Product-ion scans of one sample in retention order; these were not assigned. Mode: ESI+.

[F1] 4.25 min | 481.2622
strong (>30%): 481.2644
medium (5-30%): 187.1207 199.1039 340.1285 403.7060 405.1331 406.8763 420.2019 445.2002 479.0027

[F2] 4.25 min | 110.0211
strong (>30%): 87.0048 96.0097
medium (5-30%): 78.0014 81.9975 88.0239 89.0190 97.0105 99.0124
weak (<5%): 82.0137 99.9647

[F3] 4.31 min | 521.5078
strong (>30%): 498.4930 507.4950
medium (5-30%): 145.0568 308.0927 429.2034 451.4966 498.9942 504.2433 508.0013 518.2947

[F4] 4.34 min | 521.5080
strong (>30%): 343.0739 429.2987 498.4936 503.3021 507.5029 509.5577 518.8966 519.6053
medium (5-30%): 195.1353 240.0436

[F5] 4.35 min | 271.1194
strong (>30%): 179.0475 234.1475
medium (5-30%): 76.0205 77.0243 148.0753 162.0209 180.0500 192.1400 233.0574 235.1562

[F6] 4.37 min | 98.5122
strong (>30%): 74.9347 77.0020 77.9981 86.0059 87.0051 88.0264 96.0074

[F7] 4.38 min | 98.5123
strong (>30%): 87.0040 96.0087
medium (5-30%): 77.9979 88.0002 90.9396

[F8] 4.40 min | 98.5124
strong (>30%): 87.0043
medium (5-30%): 82.9984 95.0114 96.0103 96.0370 96.1265

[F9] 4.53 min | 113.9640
strong (>30%): 113.9629
medium (5-30%): 90.9480

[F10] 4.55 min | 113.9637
strong (>30%): 113.9640
medium (5-30%): 83.0406 90.9475 100.0269 100.9442 108.0275

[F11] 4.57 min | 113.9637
strong (>30%): 90.9481 113.9619
medium (5-30%): 91.0019 100.0087 100.9424

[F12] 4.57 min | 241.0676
strong (>30%): 98.9770 195.0154 241.0680
medium (5-30%): 140.0025 159.0105 177.0087 196.0264 198.0274 209.0447 218.0282

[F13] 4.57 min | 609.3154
strong (>30%): 609.3143
medium (5-30%): 110.0704 129.0676 129.1008 155.0843 172.1073 240.0997 255.1161 533.6035 548.3107

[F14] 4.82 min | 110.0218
strong (>30%): 87.0041 96.0099
medium (5-30%): 95.0301 98.0155 99.0118 99.9482

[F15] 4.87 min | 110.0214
strong (>30%): 78.0001 86.0079 87.0029 96.0116 107.0143
medium (5-30%): 78.0508 99.0104

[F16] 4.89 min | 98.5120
strong (>30%): 77.9998 87.0054 95.0101 96.0097

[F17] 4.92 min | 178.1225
strong (>30%): 178.1241
medium (5-30%): 97.9922 98.9731 119.0358 119.0581 122.9105 155.0015 155.0694 164.0325 169.0325

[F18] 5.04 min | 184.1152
strong (>30%): 81.0682 159.9698 161.0988 184.1152
medium (5-30%): 75.0271 101.0402 101.9477 143.0909 158.0105 177.9830

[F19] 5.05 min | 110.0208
strong (>30%): 87.0051 96.0131 99.0164
medium (5-30%): 77.9988 90.0116 97.9961 98.0243 105.0128

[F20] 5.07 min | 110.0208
strong (>30%): 87.0057 99.0136
medium (5-30%): 77.9992 86.0108 96.0080 97.0154 98.0129 110.0210

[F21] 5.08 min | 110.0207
strong (>30%): 77.9997 87.0045 105.0130
medium (5-30%): 86.0267 96.0061 99.0107

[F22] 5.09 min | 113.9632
strong (>30%): 113.9640
medium (5-30%): 90.9263 90.9464 91.0000 100.0171 100.9459 101.0509

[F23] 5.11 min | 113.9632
strong (>30%): 113.9639
medium (5-30%): 90.9468 102.9920 111.0226

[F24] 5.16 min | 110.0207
strong (>30%): 87.0053 96.0086 99.0158
medium (5-30%): 78.0002

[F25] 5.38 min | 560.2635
strong (>30%): 560.2640
medium (5-30%): 557.2477 558.2444
weak (<5%): 339.7176 352.2101 500.1997 524.2524 540.7626 542.2781 553.2216

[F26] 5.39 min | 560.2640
strong (>30%): 560.2628
medium (5-30%): 557.2362 558.2397
weak (<5%): 126.0206 176.0797 431.0172 522.2335 524.8553 541.2679 557.6783

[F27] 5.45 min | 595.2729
strong (>30%): 554.2468 555.2501
medium (5-30%): 344.1730 518.2278 536.2368 537.2416 556.2455 572.2580 573.2631 593.3325

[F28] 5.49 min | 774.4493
strong (>30%): 480.2792 481.2837 498.2887
medium (5-30%): 126.0217 337.2534 462.2688 463.2698 482.2807 499.2872 516.2957

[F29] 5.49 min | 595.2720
strong (>30%): 554.2471
medium (5-30%): 500.2163 518.2273 536.2366 537.2419 555.2505 556.2447 572.2577 573.2646
weak (<5%): 519.2259

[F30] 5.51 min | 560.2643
strong (>30%): 560.2619
medium (5-30%): 557.2607 558.2474
weak (<5%): 235.1633 402.0009 480.2833 498.4809 524.2197 547.5693 554.2496

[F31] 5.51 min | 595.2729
strong (>30%): 554.2469 555.2520
medium (5-30%): 518.2247 536.2334 552.2308 556.2436 572.2552 573.2623
weak (<5%): 537.2386 574.2552

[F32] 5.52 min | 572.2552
strong (>30%): 570.2338
medium (5-30%): 126.0277 518.2335 534.2023 543.2082 552.2009 552.2369 554.2608 554.7544 555.1636

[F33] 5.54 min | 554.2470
strong (>30%): 500.2426 552.2315
medium (5-30%): 148.0057 480.2736 501.2465 518.2581 519.2453 534.2233 536.2623 537.2378

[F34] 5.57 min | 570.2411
strong (>30%): 570.2411
medium (5-30%): 163.9691 552.2277 553.2357 554.2813
weak (<5%): 165.9620 347.2360 500.2532 506.2291 534.2256

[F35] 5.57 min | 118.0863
strong (>30%): 117.0701 118.0868
medium (5-30%): 116.9871

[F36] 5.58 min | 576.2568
strong (>30%): 576.2566
medium (5-30%): 135.0092 169.9937 337.2540 364.0947 378.0263 468.2846 558.2443 574.2157 574.5126

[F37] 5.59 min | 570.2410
strong (>30%): 570.2421
medium (5-30%): 163.9708 506.2246 518.2696 534.2214 552.2291 553.2538 554.2720 554.3068
weak (<5%): 392.9479

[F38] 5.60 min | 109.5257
strong (>30%): 77.9983 87.0037 99.0100
medium (5-30%): 95.0121 96.0091 97.0015 98.0141 99.9471

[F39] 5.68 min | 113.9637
strong (>30%): 113.9625
medium (5-30%): 79.0152 90.9477 93.0231 100.9439 110.0240 110.9712 111.0305

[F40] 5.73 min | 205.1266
strong (>30%): 187.1137 205.1281
medium (5-30%): 98.9745 101.0173 127.0968 131.9775 162.9749 165.0148 182.0691 183.0271

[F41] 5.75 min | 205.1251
strong (>30%): 187.1152 205.1285
medium (5-30%): 87.0395 145.0752 151.9637 162.9726 162.9924 165.0722 181.9905 187.0777

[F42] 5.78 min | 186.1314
strong (>30%): 163.1157 186.1314
medium (5-30%): 84.9565 116.9849 127.0924 139.9980 163.0032 164.0586 181.0360 181.1282

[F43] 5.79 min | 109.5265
strong (>30%): 82.9950 86.0058 87.0041 89.0055 96.0124 98.0202 99.0122
medium (5-30%): 79.0190 99.9462

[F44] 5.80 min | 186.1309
strong (>30%): 98.9749 127.0945 140.0024 162.9903 163.1143 164.0318 186.1326
medium (5-30%): 145.1037 146.0203 158.0114

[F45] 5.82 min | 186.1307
strong (>30%): 98.9770 99.0631 125.9854 127.0969 143.9969 145.1030 146.0172 163.1135 181.0030 186.1303

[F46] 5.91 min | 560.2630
strong (>30%): 560.2640
medium (5-30%): 500.2110 506.2262 524.2455 542.2518 554.2530 557.2512 558.2363
weak (<5%): 516.1902 525.2555

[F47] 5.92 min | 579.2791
strong (>30%): 462.2708 498.2868 520.2433 538.2491 556.2617
medium (5-30%): 516.3019 539.2441 554.2380 555.2401 558.2667

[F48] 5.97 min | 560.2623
strong (>30%): 560.2634
medium (5-30%): 524.2400 542.2560 554.2474 557.2539 558.2397
weak (<5%): 504.2161 525.2424 540.2175 540.2830

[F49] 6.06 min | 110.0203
strong (>30%): 87.0046 96.0099 99.0114

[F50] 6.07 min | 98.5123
strong (>30%): 76.9989 87.0047

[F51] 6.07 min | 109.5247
strong (>30%): 86.0064 87.0049 96.0095
medium (5-30%): 77.9982 81.0653 88.0219 96.9989

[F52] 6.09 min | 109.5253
strong (>30%): 87.0044
medium (5-30%): 77.9971 86.0064 95.0302 96.0090 98.0103

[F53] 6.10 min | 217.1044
strong (>30%): 217.1035
medium (5-30%): 155.0488 174.9623 176.0226 177.0072 178.0905 183.0861 184.9935 192.0136 194.9893

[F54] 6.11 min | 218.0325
strong (>30%): 89.8682 105.0358 135.9308 146.0088 158.9903 176.0924 193.0023 194.9585 205.1031 207.0984

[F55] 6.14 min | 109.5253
strong (>30%): 87.0045 96.0069
medium (5-30%): 78.0009 82.9965 86.0075 87.0735 87.0960 95.0106

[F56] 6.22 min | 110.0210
strong (>30%): 77.9977 86.0249 87.0047 88.0031 90.0111 96.0098 97.0299 98.0173 100.0770

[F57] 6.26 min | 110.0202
strong (>30%): 87.0044 88.0048 90.0084 99.0129
medium (5-30%): 86.0102 96.0105 107.0135

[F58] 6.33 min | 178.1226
strong (>30%): 178.1201
medium (5-30%): 91.0557 98.9736 116.9642 116.9822 119.0498 121.0977 131.0015 143.9787 166.0644

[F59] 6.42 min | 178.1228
strong (>30%): 119.0502 178.1199
medium (5-30%): 117.0728 131.0016 136.9320 148.9997 154.0530 163.9955 166.0124
weak (<5%): 155.9835

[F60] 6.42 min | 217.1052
strong (>30%): 217.1040
medium (5-30%): 133.9639 135.9271 155.9835 176.9958 193.0048 194.0917 197.9878 210.9958 213.0841

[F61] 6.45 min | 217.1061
strong (>30%): 217.1069
medium (5-30%): 153.9792 155.9755 173.9841 174.9803 176.9906 192.9999 194.0842 195.0227 198.1201

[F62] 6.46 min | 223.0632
strong (>30%): 223.0618
medium (5-30%): 149.0222 180.9645 182.1833 186.0751 191.0050 199.9968 207.0304 209.0174 217.0164

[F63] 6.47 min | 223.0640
strong (>30%): 140.0010 149.1322 207.0288 223.0633
medium (5-30%): 143.9922 151.0362 190.1058 200.1511 207.1486 209.0147

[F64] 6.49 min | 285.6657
strong (>30%): 215.1209 224.1263 233.1299 263.1537 272.1534
medium (5-30%): 85.0681 206.1114 245.1424 254.1446 260.1457

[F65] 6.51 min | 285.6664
strong (>30%): 224.1246 233.1306
medium (5-30%): 187.0862 189.0433 215.1222 251.1373 254.1376 263.1504 272.1478 274.1528

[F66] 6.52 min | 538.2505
strong (>30%): 538.2520
medium (5-30%): 502.2241 509.9934 520.2372
weak (<5%): 303.1579 492.7685 498.4877 503.2284 519.0015 522.2358

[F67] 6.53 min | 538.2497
strong (>30%): 520.2426 538.2514
medium (5-30%): 176.9843 503.2297 507.5721 522.2407 536.2198
weak (<5%): 310.9930 503.0472 521.2498

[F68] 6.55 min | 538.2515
strong (>30%): 502.2253 538.2538
medium (5-30%): 251.9315 394.1245 399.0548 490.5404 507.4943 510.0014 520.2430 521.2459

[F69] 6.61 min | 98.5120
strong (>30%): 77.0007 81.9590 86.0289 88.0102 91.9533 96.0107

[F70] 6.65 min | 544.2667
strong (>30%): 544.2709
medium (5-30%): 244.0359 250.9928 397.2571 412.0184 451.4948 507.4922 509.9982 512.0214 526.4974

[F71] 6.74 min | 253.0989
strong (>30%): 253.0986
medium (5-30%): 80.9507 89.0616 108.0454 116.0162 143.1147 155.9789 207.9396 219.0154 240.0374

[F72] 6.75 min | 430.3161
strong (>30%): 430.3148
medium (5-30%): 101.0581 160.1268 234.0693 234.1236 247.9466 269.2114 278.1194 312.9539 362.0863

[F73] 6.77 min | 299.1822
strong (>30%): 299.1841
medium (5-30%): 130.9341 131.0700 230.0011 234.9239 256.9992 267.9407 270.1440 276.0347 282.9194

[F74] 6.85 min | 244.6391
strong (>30%): 242.1363
medium (5-30%): 146.1121 191.1059 194.0939 196.0951 202.0172 217.1119 224.1335 226.1953 233.1318

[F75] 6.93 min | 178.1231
strong (>30%): 178.1251
medium (5-30%): 85.0633 112.9743 121.1019 134.9975 136.9562 137.9228 143.0108 153.0081 161.1207

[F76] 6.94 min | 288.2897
strong (>30%): 288.2921
medium (5-30%): 156.0308 172.9946 233.1263 233.9321 242.1538 248.7955 257.0077 263.9877 268.9913

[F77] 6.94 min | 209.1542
strong (>30%): 209.1533
medium (5-30%): 125.9844 141.0513 143.9930 151.0362 157.0088 162.0095 183.0178 193.1317 194.1981

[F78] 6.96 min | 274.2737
strong (>30%): 96.9223 133.0996 136.0633 186.0955 201.9644 230.1010 244.1458 254.2357 256.2605 263.0318

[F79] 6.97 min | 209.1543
strong (>30%): 209.1529
medium (5-30%): 84.9607 151.0015 155.9988 157.0484 164.0786 179.0087 185.0840 191.1429 192.1004

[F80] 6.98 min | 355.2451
strong (>30%): 355.2458
medium (5-30%): 98.9873 101.0011 142.0154 191.0172 219.0027 265.9616 278.2925 316.8752 346.9494

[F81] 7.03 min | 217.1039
strong (>30%): 217.1037
medium (5-30%): 97.9922 98.9750 140.0010 150.9579 151.9802 176.9542 186.0999 192.9890 193.0210

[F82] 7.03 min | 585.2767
strong (>30%): 585.2821
medium (5-30%): 142.9394 273.1048 357.9673 396.9374 397.2440 488.3249 522.8698 531.1177 567.2876

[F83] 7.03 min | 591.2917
strong (>30%): 591.2946
medium (5-30%): 120.0840 148.9574 324.9766 366.9563 435.2698 507.3115 528.0151 556.6620 588.2672

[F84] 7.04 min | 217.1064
strong (>30%): 217.1034
medium (5-30%): 133.9289 141.0003 149.0070 150.9818 151.9369 161.0493 181.1543 192.9926 194.9949

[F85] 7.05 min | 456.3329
strong (>30%): 456.3362
medium (5-30%): 85.0293 204.9856 215.0819 277.2127 319.0218 397.3151 399.0350 412.9928 413.2261

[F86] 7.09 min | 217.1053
strong (>30%): 217.1044
medium (5-30%): 98.9747 112.9974 149.0605 149.9587 151.9426 162.9738 193.0055 194.9990 213.0553

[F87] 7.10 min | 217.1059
strong (>30%): 217.1026
medium (5-30%): 84.9656 110.1000 132.9594 133.9279 151.9395 191.9939 194.9837 195.0157 196.0905

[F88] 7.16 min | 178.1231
strong (>30%): 178.1241
medium (5-30%): 114.9459 119.0455 123.0110 132.0679 137.9627 153.9457 154.9438 165.0572 172.9797

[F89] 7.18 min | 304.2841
strong (>30%): 304.2874
medium (5-30%): 160.9854 175.1462 179.1061 221.1153 224.0354 243.1053 256.0011 260.9618 302.0954

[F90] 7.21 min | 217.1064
strong (>30%): 217.1037
medium (5-30%): 118.9965 123.0838 133.9257 134.9648 140.9987 158.0996 179.0264 192.0034 212.9972

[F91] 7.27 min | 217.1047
strong (>30%): 217.1040
medium (5-30%): 89.0569 129.0302 134.8875 152.9703 174.0889 182.0366 204.0323 204.0915 207.0258

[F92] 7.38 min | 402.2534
strong (>30%): 372.2063 402.2552
medium (5-30%): 172.1014 173.1071 186.1116 187.1245 227.1547 346.1964 373.1995 387.2431

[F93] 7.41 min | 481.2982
strong (>30%): 481.3004
medium (5-30%): 147.1192 215.1813 348.9999 380.9333 383.3326 392.9618 398.9610 461.0569 463.2764

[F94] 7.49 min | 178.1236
strong (>30%): 178.1246
medium (5-30%): 99.9810 119.0517 119.9606 128.9785 135.9270 149.0108 150.0931 173.0981
weak (<5%): 98.9845

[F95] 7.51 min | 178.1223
strong (>30%): 178.1240
medium (5-30%): 100.9894 105.0681 117.0702 118.9725 121.0245 130.0118 148.9949 159.9736 166.9200

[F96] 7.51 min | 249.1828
strong (>30%): 135.0836 153.8949 168.0019 184.8672 187.1059 199.0256 217.9108 236.0136 236.0934 247.1418

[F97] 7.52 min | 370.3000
strong (>30%): 85.0284
medium (5-30%): 203.1257 213.0880 254.1029 257.0301 268.2577 275.9735 291.2379 308.2184 341.0412

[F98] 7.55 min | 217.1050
strong (>30%): 217.1039
medium (5-30%): 120.0603 137.1333 144.9571 150.9651 158.0151 174.9548 184.0201 195.1284 199.8926

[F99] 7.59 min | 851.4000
strong (>30%): 437.1949
medium (5-30%): 146.0569 184.0759 276.1515 438.1962 541.1848 626.9811 643.3281 808.0004 812.1195

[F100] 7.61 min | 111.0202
strong (>30%): 87.0037 88.0040 96.0109 97.0100 100.0133 106.0142 109.0197 111.0200
medium (5-30%): 79.0037 99.0183

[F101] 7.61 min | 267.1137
strong (>30%): 252.0883 253.0887 267.1149
medium (5-30%): 209.0619 224.0687 235.0840 236.0958 245.0938 251.0848 254.0155

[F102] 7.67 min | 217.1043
strong (>30%): 217.1061
medium (5-30%): 129.0932 133.9377 133.9822 152.8850 152.9693 159.1175 176.0267 193.0359 195.0235

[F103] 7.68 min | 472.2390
strong (>30%): 184.0727 308.0903 463.2350 463.7360 472.2370
medium (5-30%): 179.0471 185.0765 233.0604 464.2365 464.7337

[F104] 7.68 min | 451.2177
strong (>30%): 142.0254 179.0441 308.0890 435.3086
medium (5-30%): 306.0684 309.0899 313.2717 371.7087 442.2080 442.7126

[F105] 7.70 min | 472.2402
strong (>30%): 184.0735 308.0927 463.2352
medium (5-30%): 130.0506 162.0224 179.0478 185.0774 463.7357 464.2353 472.2331

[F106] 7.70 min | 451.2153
strong (>30%): 142.0272 282.2776 308.0863 435.3223
medium (5-30%): 136.1233 170.0233 179.0514 293.0551 436.3067 442.2295

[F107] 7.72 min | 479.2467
strong (>30%): 184.0751 470.2419
medium (5-30%): 142.0285 162.0213 179.0489 308.0929 309.0992 405.9575 410.7080 470.7382

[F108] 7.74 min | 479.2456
strong (>30%): 184.0741 308.0881 470.2335
medium (5-30%): 179.0468 217.9993 228.9922 231.0459 405.7294 443.0143 471.2303

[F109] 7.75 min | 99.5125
strong (>30%): 88.0037 89.0177 96.0056 97.0087 97.0297 98.0085
medium (5-30%): 87.0051

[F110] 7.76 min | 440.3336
strong (>30%): 85.0288 156.9360 216.9877 218.9868 287.0384 340.9310 372.2191 389.9564 391.1427 425.7305

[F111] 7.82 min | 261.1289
strong (>30%): 261.1295
medium (5-30%): 116.9910 121.0634 133.9752 141.0207 205.0231 219.0398 227.1029 231.9486 238.9530

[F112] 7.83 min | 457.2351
strong (>30%): 184.0740 457.2328
medium (5-30%): 124.9965 184.0360 363.3395 365.9061 384.7105 392.7139 441.3335 455.1851

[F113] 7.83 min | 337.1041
strong (>30%): 154.9936 212.9787 225.0470 284.9849 287.1099 296.9277 297.6749 313.0194 313.1215 335.1581

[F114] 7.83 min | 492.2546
strong (>30%): 184.0735
medium (5-30%): 135.0551 179.0451 238.0909 308.0912 418.7283 483.2508 484.2519 490.7407 492.2526

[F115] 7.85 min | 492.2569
strong (>30%): 179.0466 184.0742 308.0924
medium (5-30%): 76.0208 130.0473 185.0764 309.0928 483.2567 483.7466 492.2558

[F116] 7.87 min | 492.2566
strong (>30%): 184.0713 308.0938 483.2500
medium (5-30%): 76.0228 125.0000 179.0494 233.0620 309.0928 346.0402 483.7527

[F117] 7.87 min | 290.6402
strong (>30%): 104.1079 184.0745 192.9839 221.1437 232.0796 288.9473
medium (5-30%): 111.0775 240.9622 245.9528 252.0984

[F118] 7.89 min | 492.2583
strong (>30%): 184.0741 308.0937 483.2525
medium (5-30%): 124.9986 162.0205 179.0507 461.7126 481.6917 483.7501 490.2020

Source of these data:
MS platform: maXis
Sample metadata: run type: pooled QC
Study: CalTech murine model autism study
